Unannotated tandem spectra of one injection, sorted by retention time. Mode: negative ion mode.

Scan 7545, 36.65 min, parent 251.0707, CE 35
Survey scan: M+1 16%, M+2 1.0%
<peaks>
m/z 179.1747 (1)
m/z 207.1722 (3)
m/z 208.1141 (3)
m/z 222.0789 (3)
m/z 223.1797 (4)
m/z 251.0684 (100)
</peaks>

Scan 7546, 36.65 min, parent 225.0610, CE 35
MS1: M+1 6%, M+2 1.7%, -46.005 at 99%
<peaks>
m/z 178.9385 (100)
</peaks>

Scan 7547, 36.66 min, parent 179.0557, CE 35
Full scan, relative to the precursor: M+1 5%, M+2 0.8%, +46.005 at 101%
<peaks>
m/z 71.0927 (6)
m/z 87.0500 (12)
m/z 88.9580 (56)
m/z 101.0668 (6)
m/z 113.0373 (12)
m/z 117.1245 (4)
m/z 118.9613 (30)
m/z 125.0812 (4)
m/z 131.0846 (15)
m/z 143.0883 (51)
m/z 149.0484 (6)
m/z 159.1333 (4)
m/z 161.0675 (100)
</peaks>

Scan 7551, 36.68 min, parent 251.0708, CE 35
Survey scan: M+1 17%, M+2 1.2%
<peaks>
m/z 179.1274 (17)
m/z 207.1703 (98)
m/z 208.1538 (86)
m/z 222.1392 (85)
m/z 223.1389 (100)
</peaks>

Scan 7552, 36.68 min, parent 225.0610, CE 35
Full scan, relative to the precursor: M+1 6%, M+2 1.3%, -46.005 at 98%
<peaks>
m/z 178.9809 (100)
</peaks>

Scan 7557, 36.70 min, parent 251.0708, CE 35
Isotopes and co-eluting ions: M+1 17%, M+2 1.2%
<peaks>
m/z 149.1093 (17)
m/z 179.2077 (13)
m/z 206.0227 (17)
m/z 207.1452 (83)
m/z 208.0979 (60)
m/z 209.1592 (18)
m/z 222.1768 (65)
m/z 223.1859 (100)
</peaks>

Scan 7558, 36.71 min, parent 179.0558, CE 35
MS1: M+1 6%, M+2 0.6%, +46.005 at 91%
<peaks>
m/z 88.9944 (56)
m/z 101.0827 (11)
m/z 113.0755 (14)
m/z 117.1108 (4)
m/z 118.9763 (37)
m/z 125.0778 (5)
m/z 130.9550 (16)
m/z 143.1211 (60)
m/z 148.9709 (8)
m/z 160.9756 (100)
</peaks>

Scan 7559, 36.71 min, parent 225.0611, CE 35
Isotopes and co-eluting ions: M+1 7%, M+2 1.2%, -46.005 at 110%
<peaks>
m/z 178.9138 (100)
</peaks>

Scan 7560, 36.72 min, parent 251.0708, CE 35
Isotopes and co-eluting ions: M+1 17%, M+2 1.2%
<peaks>
m/z 149.1369 (6)
m/z 150.1697 (4)
m/z 174.0737 (3)
m/z 181.0767 (4)
m/z 194.2003 (5)
m/z 195.0803 (4)
m/z 196.1108 (5)
m/z 206.1637 (9)
m/z 207.1802 (41)
m/z 208.1538 (96)
m/z 209.2106 (54)
m/z 210.1777 (5)
m/z 222.0774 (21)
m/z 223.0974 (100)
m/z 224.1143 (74)
m/z 234.2927 (4)
</peaks>

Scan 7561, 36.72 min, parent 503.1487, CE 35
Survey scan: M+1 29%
<peaks>
m/z 251.0919 (100)
</peaks>

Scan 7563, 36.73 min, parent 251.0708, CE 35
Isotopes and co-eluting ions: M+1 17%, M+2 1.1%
<peaks>
m/z 149.1506 (15)
m/z 179.2297 (15)
m/z 207.1201 (97)
m/z 208.1247 (82)
m/z 209.1604 (17)
m/z 222.1852 (77)
m/z 223.1203 (100)
</peaks>

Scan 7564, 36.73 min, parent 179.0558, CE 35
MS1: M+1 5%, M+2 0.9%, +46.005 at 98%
<peaks>
m/z 58.9883 (5)
m/z 71.0743 (4)
m/z 87.0668 (13)
m/z 89.0435 (65)
m/z 106.8444 (5)
m/z 113.1113 (17)
m/z 119.0372 (41)
m/z 124.8905 (4)
m/z 130.8707 (22)
m/z 143.1239 (81)
m/z 149.0445 (11)
m/z 159.0809 (3)
m/z 160.9805 (100)
</peaks>

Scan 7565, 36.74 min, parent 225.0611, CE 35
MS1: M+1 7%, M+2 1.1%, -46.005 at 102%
<peaks>
m/z 178.9977 (100)
</peaks>

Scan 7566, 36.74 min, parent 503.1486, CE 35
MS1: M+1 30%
<peaks>
m/z 251.0840 (100)
</peaks>

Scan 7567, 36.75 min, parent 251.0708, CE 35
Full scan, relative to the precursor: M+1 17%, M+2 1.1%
<peaks>
m/z 147.0394 (4)
m/z 149.1439 (6)
m/z 149.9931 (3)
m/z 170.0737 (3)
m/z 181.1213 (6)
m/z 182.0683 (9)
m/z 193.0498 (6)
m/z 194.1749 (7)
m/z 195.1497 (7)
m/z 206.9182 (39)
m/z 208.1171 (100)
m/z 209.1736 (62)
m/z 210.2325 (8)
m/z 222.0830 (18)
m/z 223.1580 (98)
m/z 224.2350 (81)
</peaks>

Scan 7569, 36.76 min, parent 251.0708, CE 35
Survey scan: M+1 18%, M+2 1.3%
<peaks>
m/z 149.1257 (14)
m/z 179.1351 (14)
m/z 207.1774 (83)
m/z 208.0767 (74)
m/z 209.1766 (21)
m/z 222.0737 (71)
m/z 223.1265 (100)
</peaks>

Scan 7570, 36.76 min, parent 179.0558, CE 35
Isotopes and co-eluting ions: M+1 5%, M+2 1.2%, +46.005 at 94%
<peaks>
m/z 71.0997 (5)
m/z 88.9752 (66)
m/z 101.0347 (6)
m/z 113.0448 (11)
m/z 117.1165 (3)
m/z 119.0347 (30)
m/z 124.9716 (4)
m/z 131.0917 (18)
m/z 142.9997 (63)
m/z 148.9686 (6)
m/z 160.9824 (100)
</peaks>

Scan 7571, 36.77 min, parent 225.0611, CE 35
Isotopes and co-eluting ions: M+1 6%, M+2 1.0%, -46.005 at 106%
<peaks>
m/z 178.9291 (100)
</peaks>

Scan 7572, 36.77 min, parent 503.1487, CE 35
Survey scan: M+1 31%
<peaks>
m/z 251.1060 (100)
</peaks>

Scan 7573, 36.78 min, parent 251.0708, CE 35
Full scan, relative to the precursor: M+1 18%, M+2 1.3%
<peaks>
m/z 117.1193 (3)
m/z 146.1746 (3)
m/z 149.0727 (6)
m/z 150.1177 (9)
m/z 168.1710 (4)
m/z 181.1825 (6)
m/z 194.2388 (9)
m/z 195.2338 (4)
m/z 196.2305 (6)
m/z 206.0458 (5)
m/z 207.1682 (34)
m/z 208.1406 (98)
m/z 209.1979 (71)
m/z 210.1092 (12)
m/z 222.2509 (21)
m/z 223.1655 (89)
m/z 224.2137 (100)
</peaks>

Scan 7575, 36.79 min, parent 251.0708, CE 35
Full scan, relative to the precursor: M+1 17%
<peaks>
m/z 206.1382 (17)
m/z 207.1538 (100)
m/z 208.1018 (81)
m/z 209.1904 (20)
m/z 222.1014 (82)
m/z 223.1894 (83)
</peaks>

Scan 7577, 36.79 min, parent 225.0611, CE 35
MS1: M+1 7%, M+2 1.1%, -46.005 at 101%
<peaks>
m/z 179.0285 (100)
</peaks>

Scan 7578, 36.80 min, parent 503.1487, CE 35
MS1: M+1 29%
<peaks>
m/z 251.1559 (100)
</peaks>

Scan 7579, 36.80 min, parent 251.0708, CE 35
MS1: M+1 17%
<peaks>
m/z 146.8985 (7)
m/z 149.0577 (10)
m/z 150.0987 (6)
m/z 169.1847 (5)
m/z 180.1668 (13)
m/z 181.2039 (9)
m/z 182.0661 (6)
m/z 195.1852 (11)
m/z 196.1972 (5)
m/z 208.1352 (83)
m/z 209.1351 (75)
m/z 210.2219 (18)
m/z 222.0923 (19)
m/z 223.0919 (100)
m/z 224.1810 (95)
m/z 236.1080 (4)
m/z 237.1602 (6)
</peaks>

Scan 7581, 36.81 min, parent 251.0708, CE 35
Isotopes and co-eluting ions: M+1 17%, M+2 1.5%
<peaks>
m/z 179.1590 (19)
m/z 207.1492 (79)
m/z 208.1173 (80)
m/z 209.1266 (20)
m/z 222.1013 (90)
m/z 223.1064 (100)
</peaks>

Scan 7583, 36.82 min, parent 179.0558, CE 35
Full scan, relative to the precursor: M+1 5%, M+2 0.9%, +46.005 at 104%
<peaks>
m/z 71.0666 (5)
m/z 87.1086 (15)
m/z 89.0434 (70)
m/z 101.0754 (9)
m/z 113.1047 (14)
m/z 117.0980 (6)
m/z 119.0157 (45)
m/z 125.0370 (8)
m/z 130.8604 (21)
m/z 143.0839 (69)
m/z 149.0428 (11)
m/z 159.0868 (10)
m/z 161.0592 (100)
</peaks>

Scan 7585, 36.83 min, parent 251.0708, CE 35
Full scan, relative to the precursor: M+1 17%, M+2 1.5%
<peaks>
m/z 106.0741 (4)
m/z 147.0184 (4)
m/z 149.0526 (4)
m/z 150.0458 (5)
m/z 168.1152 (3)
m/z 179.2217 (6)
m/z 180.2235 (10)
m/z 181.2180 (5)
m/z 194.2063 (10)
m/z 196.1200 (5)
m/z 206.0533 (3)
m/z 207.2201 (36)
m/z 208.1049 (100)
m/z 209.1463 (55)
m/z 210.1777 (11)
m/z 223.0756 (83)
m/z 224.1249 (82)
m/z 234.0660 (4)
m/z 237.0516 (3)
</peaks>

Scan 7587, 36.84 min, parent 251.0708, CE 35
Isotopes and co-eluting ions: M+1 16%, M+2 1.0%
<peaks>
m/z 207.1081 (76)
m/z 208.1094 (75)
m/z 222.1621 (62)
m/z 223.1529 (100)
</peaks>

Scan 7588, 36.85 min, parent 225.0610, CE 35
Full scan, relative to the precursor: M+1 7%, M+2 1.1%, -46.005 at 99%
<peaks>
m/z 178.9615 (100)
</peaks>

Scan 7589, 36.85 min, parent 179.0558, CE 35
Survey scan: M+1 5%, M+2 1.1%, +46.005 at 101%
<peaks>
m/z 71.0603 (6)
m/z 87.0244 (15)
m/z 89.0474 (66)
m/z 101.0872 (10)
m/z 106.8572 (9)
m/z 113.0779 (18)
m/z 117.0672 (5)
m/z 118.9901 (36)
m/z 131.0386 (19)
m/z 135.1120 (4)
m/z 143.0758 (75)
m/z 149.0189 (12)
m/z 159.0757 (10)
m/z 160.9648 (100)
</peaks>

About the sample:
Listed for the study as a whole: Jatropha curcas, blank sample
Acquired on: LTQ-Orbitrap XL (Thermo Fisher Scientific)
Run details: organism: Jatropha curcas; tissue: fruit; isolate: KDRI2022_SE15_JC0003; dev stage: stage 3
Project: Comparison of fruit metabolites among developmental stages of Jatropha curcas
